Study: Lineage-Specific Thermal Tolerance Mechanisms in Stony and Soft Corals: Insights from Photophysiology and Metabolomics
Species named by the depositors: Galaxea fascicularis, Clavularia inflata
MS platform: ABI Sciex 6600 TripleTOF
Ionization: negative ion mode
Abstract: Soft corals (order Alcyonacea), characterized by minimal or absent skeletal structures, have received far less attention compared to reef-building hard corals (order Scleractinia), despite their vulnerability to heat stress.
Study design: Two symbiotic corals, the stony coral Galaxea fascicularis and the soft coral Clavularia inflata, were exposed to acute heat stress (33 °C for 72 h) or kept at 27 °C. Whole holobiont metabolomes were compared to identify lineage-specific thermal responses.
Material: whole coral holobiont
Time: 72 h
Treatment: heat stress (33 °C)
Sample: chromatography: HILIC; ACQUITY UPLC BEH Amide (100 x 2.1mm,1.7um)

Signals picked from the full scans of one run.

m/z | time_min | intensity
141.031 | 2.60 | 1.0e6
909.557 | 2.60 | 9.6e5
553.427 | 2.60 | 9.4e5
944.543 | 2.60 | 7.6e5
907.542 | 2.60 | 7.4e5
345.035 | 2.60 | 6.9e5
379.004 | 2.60 | 5.9e5
467.242 | 2.60 | 5.8e5
481.258 | 2.61 | 6.6e6
203.023 | 2.61 | 6.2e6
667.206 | 2.61 | 5.7e6
202.026 | 2.61 | 5.5e6
983.574 | 2.61 | 4.2e6
359.014 | 2.61 | 3.3e6
115.051 | 2.61 | 2.7e6
343.037 | 2.61 | 2.3e6
1037.536 | 2.61 | 1.8e6
479.411 | 2.61 | 1.8e6
304.130 | 2.61 | 1.4e6
607.184 | 2.61 | 1.1e6
1045.566 | 2.61 | 1.0e6
672.461 | 2.61 | 9.7e5
1055.526 | 2.61 | 8.6e5
326.022 | 2.61 | 7.9e5
961.583 | 2.61 | 7.3e5
1004.565 | 2.61 | 6.8e5
162.031 | 2.61 | 5.2e5
695.441 | 2.62 | 6.8e6
1017.578 | 2.62 | 5.3e6
481.427 | 2.62 | 4.4e6
230.026 | 2.62 | 2.9e6
182.049 | 2.62 | 2.5e6
1039.548 | 2.62 | 2.4e6
828.575 | 2.62 | 1.6e6
171.068 | 2.62 | 1.1e6
319.166 | 2.62 | 9.8e5
232.023 | 2.62 | 9.7e5
106.396 | 2.62 | 7.6e5
583.315 | 2.62 | 7.3e5
1015.564 | 2.63 | 5.9e6
192.959 | 2.63 | 5.8e6
462.299 | 2.63 | 3.8e6
110.169 | 2.63 | 3.6e6
110.393 | 2.63 | 2.9e6
110.280 | 2.63 | 2.1e6
878.570 | 2.63 | 1.4e6
682.353 | 2.63 | 9.3e5
721.333 | 2.63 | 7.7e5
178.978 | 2.64 | 3.4e6
194.956 | 2.64 | 1.9e6
107.502 | 2.64 | 1.5e6
733.321 | 2.64 | 1.3e6
73.041 | 2.64 | 9.5e5
423.202 | 2.64 | 8.5e5
242.025 | 2.64 | 7.3e5
110.170 | 2.65 | 9.7e6
176.981 | 2.65 | 7.2e6
110.281 | 2.65 | 6.2e6
213.017 | 2.65 | 3.0e6
367.213 | 2.65 | 2.6e6
1049.474 | 2.65 | 2.4e6
1015.501 | 2.65 | 2.2e6
159.966 | 2.65 | 1.8e6
1013.486 | 2.65 | 1.8e6
165.031 | 2.65 | 1.1e6
193.000 | 2.65 | 1.1e6
146.036 | 2.65 | 6.4e5
323.187 | 2.65 | 5.8e5
92.928 | 2.67 | 8.0e6
110.505 | 2.67 | 7.6e6
521.289 | 2.67 | 4.0e6
1051.483 | 2.67 | 3.9e6
110.616 | 2.67 | 2.4e6
830.584 | 2.67 | 1.6e6
701.166 | 2.67 | 1.4e6
161.995 | 2.67 | 1.1e6
379.176 | 2.67 | 1.1e6
161.963 | 2.67 | 1.1e6
719.305 | 2.67 | 1.1e6
115.030 | 2.67 | 8.9e5
575.227 | 2.68 | 4.8e6
228.028 | 2.68 | 2.7e6
571.280 | 2.68 | 2.4e6
687.337 | 2.68 | 2.3e6
144.032 | 2.68 | 1.5e6
963.486 | 2.68 | 1.5e6
369.228 | 2.68 | 1.4e6
194.046 | 2.68 | 8.1e5
294.910 | 2.68 | 8.1e5
144.057 | 2.68 | 7.7e5
735.319 | 2.68 | 7.6e5
170.833 | 2.68 | 6.4e5
107.279 | 2.69 | 8.3e6
136.892 | 2.69 | 5.6e6
107.391 | 2.69 | 4.8e6
152.937 | 2.69 | 4.0e6
549.228 | 2.69 | 2.7e6
135.895 | 2.69 | 2.5e6
1025.462 | 2.69 | 2.4e6
639.379 | 2.69 | 2.3e6
